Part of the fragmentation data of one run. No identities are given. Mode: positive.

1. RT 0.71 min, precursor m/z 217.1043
ProductMz | Abund
109.103 | 0.13
119.020 | 0.12
122.021 | 0.05
128.107 | 0.21
142.048 | 0.10
153.956 | 0.12
175.150 | 0.11
176.930 | 0.08
193.960 | 0.08
199.098 | 0.10
215.095 | 0.14
217.107 | 1.00

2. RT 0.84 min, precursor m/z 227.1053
ProductMz | Abund
97.965 | 0.13
124.951 | 0.12
128.948 | 0.10
131.974 | 0.08
140.987 | 0.14
163.909 | 0.10
163.966 | 0.12
174.986 | 0.10
181.953 | 0.30
186.954 | 0.08
186.989 | 0.16
187.029 | 0.07
201.981 | 0.17
204.967 | 0.13
208.053 | 0.10
209.057 | 0.09
209.113 | 0.08
227.104 | 1.00

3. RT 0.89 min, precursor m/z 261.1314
ProductMz | Abund
116.075 | 0.09
142.066 | 0.10
143.084 | 0.07
147.030 | 0.07
150.980 | 0.10
161.128 | 0.15
163.028 | 0.09
170.059 | 0.16
186.934 | 0.09
188.070 | 0.05
205.071 | 0.17
235.046 | 0.11
236.887 | 0.07
250.917 | 0.05
259.119 | 0.12
259.148 | 0.12
261.131 | 1.00

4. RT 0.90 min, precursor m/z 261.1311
ProductMz | Abund
126.092 | 0.06
181.042 | 0.05
254.950 | 0.06
259.117 | 0.11
261.128 | 1.00

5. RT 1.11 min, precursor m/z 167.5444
ProductMz | Abund
84.961 | 1.00
93.067 | 0.09
95.048 | 0.13
102.972 | 0.09
125.988 | 0.10
139.998 | 0.07
143.996 | 0.46
144.982 | 0.15
149.041 | 0.11
156.071 | 0.16

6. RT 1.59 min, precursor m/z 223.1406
ProductMz | Abund
97.967 | 0.24
115.007 | 0.26
133.015 | 0.24
135.028 | 0.29
155.020 | 0.30
158.979 | 0.38
159.968 | 0.69
161.874 | 0.13
163.041 | 0.27
169.924 | 0.12
178.125 | 0.27
188.119 | 0.28
195.121 | 0.23
196.021 | 0.20
199.995 | 0.40
200.078 | 0.31
202.130 | 1.00
203.882 | 0.48
211.127 | 0.40
212.103 | 0.42
212.876 | 0.40
214.986 | 0.43
218.080 | 0.41
220.133 | 0.70

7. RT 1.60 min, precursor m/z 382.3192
ProductMz | Abund
111.115 | 0.04
115.959 | 0.05
120.041 | 0.05
126.088 | 0.04
133.084 | 0.04
133.100 | 0.03
134.109 | 0.03
155.005 | 0.04
156.139 | 0.47
157.145 | 0.04
176.980 | 0.03
183.148 | 1.00
184.152 | 0.13
185.030 | 0.02
185.155 | 0.04
194.081 | 0.03
254.065 | 0.02
255.849 | 0.03
273.189 | 0.03
293.196 | 0.04
294.012 | 0.04
308.092 | 0.04
309.141 | 0.04
322.179 | 0.05
330.846 | 0.02
335.151 | 0.02
336.175 | 0.02
339.217 | 0.03
342.734 | 0.02
352.108 | 0.03
357.199 | 0.03
359.255 | 0.02
363.227 | 0.03
367.235 | 0.05

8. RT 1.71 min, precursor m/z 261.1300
ProductMz | Abund
107.085 | 0.15
135.045 | 0.17
149.083 | 0.21
167.107 | 0.10
187.004 | 0.13
208.113 | 0.10
228.060 | 0.14
248.115 | 0.15
251.906 | 0.05
261.132 | 1.00

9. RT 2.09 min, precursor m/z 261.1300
ProductMz | Abund
113.982 | 0.58
119.992 | 0.35
167.041 | 1.00
215.017 | 0.33
229.028 | 0.45
241.910 | 0.53
250.047 | 0.42
255.950 | 0.25
256.061 | 0.20

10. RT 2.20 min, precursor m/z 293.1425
ProductMz | Abund
161.064 | 0.16
165.007 | 0.05
177.109 | 0.04
189.045 | 0.09
201.221 | 0.15
207.005 | 0.07
207.058 | 0.09
223.051 | 0.06
225.063 | 0.19
227.764 | 0.02
229.158 | 0.04
230.070 | 0.06
234.014 | 0.04
234.075 | 0.02
248.901 | 0.09
251.085 | 0.15
251.130 | 0.07
252.081 | 0.06
269.062 | 0.09
277.105 | 0.11
293.143 | 1.00

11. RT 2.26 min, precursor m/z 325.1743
ProductMz | Abund
91.055 | 0.14
114.946 | 0.10
115.056 | 0.13
117.086 | 0.09
126.090 | 0.17
136.077 | 0.67
152.073 | 0.08
164.035 | 0.11
164.071 | 1.00
166.945 | 0.08
175.111 | 0.09
177.068 | 0.13
182.082 | 0.73
188.973 | 0.13
195.127 | 0.07
200.083 | 0.14
203.969 | 0.10
204.179 | 0.13
205.083 | 0.10
209.007 | 0.09
209.074 | 0.16
226.088 | 0.12
227.058 | 0.14
228.142 | 0.11
243.043 | 0.10
255.002 | 0.17
257.838 | 0.11
265.107 | 0.22
273.145 | 0.11
279.333 | 0.09
293.066 | 0.08
301.158 | 0.12
303.293 | 0.10
321.991 | 0.09
323.159 | 0.05

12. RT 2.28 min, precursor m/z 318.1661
ProductMz | Abund
91.063 | 0.08
124.079 | 0.09
127.073 | 0.10
137.016 | 0.07
140.077 | 0.05
146.064 | 0.07
177.103 | 0.06
181.065 | 0.05
182.040 | 0.11
186.892 | 0.06
200.102 | 0.07
227.123 | 0.08
237.986 | 0.06
239.166 | 0.11
251.129 | 0.05
255.227 | 0.13
281.095 | 0.06
285.892 | 0.05
308.672 | 0.04
315.669 | 0.13
315.964 | 0.03
316.198 | 0.05
318.164 | 1.00

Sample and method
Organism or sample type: Homo sapiens
Instrument: maXis
Run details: method: RP C18 LC-MS/MS positive, maXis qTOF; material: feces (swab extract); extract: 90% ethanol
Dataset: AMG 500 antibiotics 09222016
